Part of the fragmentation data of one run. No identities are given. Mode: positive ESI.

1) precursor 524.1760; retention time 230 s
#Peak m/z|Relative
109.0260|3
127.0382|5
133.1015|5
145.0982|3
159.0296|3
161.1321|2
177.0571|2
201.1635|4
204.0645|38
205.0684|4
216.0655|4
228.0833|3
258.1110|53
259.1148|5
260.1181|4
276.1219|100
277.1262|20
278.1278|3
289.0550|6
479.2225|2
481.2361|3
524.1740|12

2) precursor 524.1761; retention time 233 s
#Peak m/z|Relative
105.0702|3
127.0403|5
133.1001|10
151.1111|3
159.1156|3
173.1310|2
201.1648|3
204.0652|31
205.0684|4
219.1738|5
258.1122|35
259.1146|5
276.1223|100
277.1255|19
278.1281|3
289.0525|4
479.2272|6
481.2413|4
505.2022|3
524.1777|13

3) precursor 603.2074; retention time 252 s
#Peak m/z|Relative
187.0609|3
189.0540|8
189.0905|42
190.0939|6
193.0492|100
194.0524|12
207.1012|7
229.0879|2
231.1011|92
232.1045|13
249.1117|3
273.1104|2

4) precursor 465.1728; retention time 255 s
#Peak m/z|Relative
145.1011|2
269.0667|3
287.0782|17
288.0808|2
302.1017|100
303.1058|17
304.1074|3

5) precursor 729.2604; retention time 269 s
#Peak m/z|Relative
103.0384|3
109.0276|3
127.0381|17
145.0480|9
177.0537|2
187.0593|6
189.0542|58
190.0569|8
193.0494|3
205.0711|2
229.0667|3
231.1048|3
243.1006|53
244.1040|8
259.0965|12
261.1112|100
262.1152|16
263.1164|2
271.0791|5
277.1066|4
289.0913|3
433.1326|3

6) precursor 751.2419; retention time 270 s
#Peak m/z|Relative
127.0387|1
162.0501|2
177.0546|2
193.0503|2
235.1662|1
258.1120|2
283.0940|4
301.1044|2
311.0724|1
343.1096|1
429.1309|1
431.1141|1
491.1351|5
607.1982|1
608.2072|1
649.2117|2
689.2424|5
690.2465|1
691.2214|5
749.2281|2
751.2419|100

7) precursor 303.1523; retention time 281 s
#Peak m/z|Relative
131.0483|3
155.0161|4
189.0553|8
191.0755|4
192.0835|3
193.1327|4
197.0772|5
211.0948|4
240.1096|3
243.0562|4
250.1019|11
256.1016|15
265.1082|24
271.0463|3
279.1420|7
280.1401|3
287.0407|5
288.1458|15
289.0566|8
289.1530|5
294.1478|35
303.1513|100

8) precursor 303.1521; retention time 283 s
#Peak m/z|Relative
170.0520|4
189.0557|4
197.0735|4
209.0893|3
211.0797|4
212.1049|3
218.0987|4
219.1028|4
250.1013|8
256.1047|16
259.0466|6
261.0614|5
265.1065|23
279.1397|4
280.1497|5
287.0440|4
288.1464|17
289.0580|17
289.1483|4
294.1486|36
295.1492|4
303.1518|100

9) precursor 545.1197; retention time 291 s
#Peak m/z|Relative
272.0551|2
274.0706|7
509.0971|2
512.0872|9
513.0897|6
527.1078|100
528.1122|40
529.1123|5
545.1188|55

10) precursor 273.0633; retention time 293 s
#Peak m/z|Relative
191.0536|14
206.0565|12
211.0480|12
213.0559|13
215.0561|14
220.0498|26
227.0409|16
228.0646|33
229.0519|13
230.0437|18
231.0523|100
232.0591|20
234.0464|27
235.0376|14
242.0436|33
243.0557|15
256.0555|24
257.0487|85
259.0480|78
260.0506|13
264.0600|26
273.0654|48

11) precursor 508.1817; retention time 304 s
#Peak m/z|Relative
127.0358|2
204.0646|100
205.0683|10
245.0625|3
260.1277|96
261.1311|19
289.0531|12
465.2510|3
491.2261|4
508.1804|7

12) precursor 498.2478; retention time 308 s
#Peak m/z|Relative
144.1013|100
145.1037|12
297.2299|16
298.2344|3
329.2194|4
498.2452|6

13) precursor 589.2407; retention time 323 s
#Peak m/z|Relative
283.0936|10
329.1351|100
330.1387|17
354.0980|3

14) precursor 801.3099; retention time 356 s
#Peak m/z|Relative
185.0181|2
366.1631|2
369.1666|100
370.1722|19
371.1770|3
440.1099|2
455.1317|14
456.1339|6

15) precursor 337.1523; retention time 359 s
#Peak m/z|Relative
91.0546|7
120.0818|3
172.0675|4
185.0242|3
227.0729|4
230.1193|3
247.1074|3
252.0991|3
256.1018|12
261.1110|4
267.1069|3
280.1018|5
292.1018|11
328.1538|4
337.1548|100

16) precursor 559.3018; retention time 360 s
#Peak m/z|Relative
145.0273|13
149.0600|2
177.0540|100
178.0586|15
189.0541|8
230.1006|4
248.1272|50
249.1276|6
261.1114|2
272.0539|2
283.0922|16
301.1009|5
312.1819|18
313.1810|4
366.2252|2
383.2529|21
384.2562|5
482.1821|4
531.3047|12
532.3169|6
559.3013|42

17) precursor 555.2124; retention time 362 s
#Peak m/z|Relative
180.0803|3
270.0757|3
272.0520|3
286.0735|9
287.0767|3
298.0724|5
310.0724|3
395.1089|3
449.1508|4
451.1228|2
463.1638|12
464.1770|5
466.1549|11
467.1485|2
479.1592|4
481.1751|100
482.1786|44
483.1864|6

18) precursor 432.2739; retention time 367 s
#Peak m/z|Relative
138.0526|2
138.0895|3
154.0495|48
155.0501|4
164.0701|3
180.0646|5
182.0764|2
192.0651|2
210.0751|19
211.0791|3
228.0859|97
229.0900|11
372.2526|2
432.2748|100

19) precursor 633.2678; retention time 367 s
#Peak m/z|Relative
283.0943|100
284.0958|23
329.1700|31
330.1760|4
631.2466|6
633.2693|23

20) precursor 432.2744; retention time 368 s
#Peak m/z|Relative
138.0547|3
138.0910|4
154.0493|54
155.0539|4
180.0658|7
192.0642|2
210.0756|16
211.0772|3
228.0860|100
229.0893|7
372.2536|5
432.2746|85

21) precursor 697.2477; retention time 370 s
#Peak m/z|Relative
165.0526|10
241.0687|19
242.0774|7
243.1031|5
253.0705|15
283.0775|5
287.0909|6
293.0627|8
371.0758|9
381.1168|6
386.1004|7
401.1253|100
402.1240|32
403.1381|8
404.1079|9
419.1327|64
420.1406|15
421.1380|6

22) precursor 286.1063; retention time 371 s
#Peak m/z|Relative
142.0679|9
228.0644|9
242.0791|14
254.0429|6
256.0595|100
257.0615|20
258.0673|5
268.0580|5
271.0794|11
272.0847|5
273.0623|37
274.0578|5
286.1038|15

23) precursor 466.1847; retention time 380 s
#Peak m/z|Relative
145.0502|5
173.0457|6
189.0529|15
190.0586|3
191.0569|9
203.0689|3
206.0802|100
207.0836|14

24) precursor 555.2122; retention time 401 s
#Peak m/z|Relative
194.0939|7
196.1107|6
244.0573|7
250.1250|7
264.1371|8
265.1443|6
266.1479|7
272.0536|100
273.0612|53
274.0705|16
275.0714|5
296.0899|16
377.1347|8
455.1555|19
456.1623|8
467.1527|14
481.1799|9
519.1871|8
537.1969|22
538.2012|7
539.2087|6
555.2108|24

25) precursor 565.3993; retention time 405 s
#Peak m/z|Relative
256.1583|3
265.1629|3
314.1902|7
314.6918|3
321.7016|8
322.2037|3
347.2319|7
347.7354|3
356.2369|100
356.7387|50
357.2402|13
357.7416|2
358.2346|2
365.2422|10
365.7428|6
456.3154|6
456.8176|4

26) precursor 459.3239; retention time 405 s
#Peak m/z|Relative
203.0324|2
241.1559|100
242.1588|16
256.1606|2
259.1655|14
314.1897|6
314.6919|4
356.2373|15
356.7378|9
357.2387|3

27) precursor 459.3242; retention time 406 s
#Peak m/z|Relative
203.0344|7
241.1561|100
242.1602|15
259.1681|14
356.2377|3
356.7397|5

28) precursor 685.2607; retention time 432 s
#Peak m/z|Relative
196.0121|13
214.0243|12
240.0013|21
241.0026|4
295.0914|3
296.1048|5
297.1090|9
313.1042|100
314.1076|19
315.1100|4
328.0919|6
514.1216|62
515.1248|29
516.1353|8
685.2612|62

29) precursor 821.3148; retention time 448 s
#Peak m/z|Relative
243.1024|1
265.0795|1
275.1263|2
283.0932|46
284.0976|7
301.1029|9
302.1046|1
319.1151|1
481.1938|1
525.1932|3
543.1989|31
544.2043|10
545.2050|2
561.2095|12
562.2093|4
563.2130|1
579.2191|1
821.3143|100

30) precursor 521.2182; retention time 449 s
#Peak m/z|Relative
145.0500|4
163.0373|3
189.0540|44
190.0558|5
191.0562|12
206.0803|100
207.0861|9
243.1002|14
261.1104|22

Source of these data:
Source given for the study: food metagenome
MS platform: maXis
Study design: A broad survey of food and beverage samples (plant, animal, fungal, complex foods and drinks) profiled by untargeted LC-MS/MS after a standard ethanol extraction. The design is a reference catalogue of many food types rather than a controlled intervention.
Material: Grapefruit_peel
Method: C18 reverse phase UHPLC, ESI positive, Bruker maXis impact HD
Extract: ethanol-water (19:1)
Setting: solid material, frozen
Food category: food_source_plant
Study: GFOP - Food - Beverage - Data set 1
Repository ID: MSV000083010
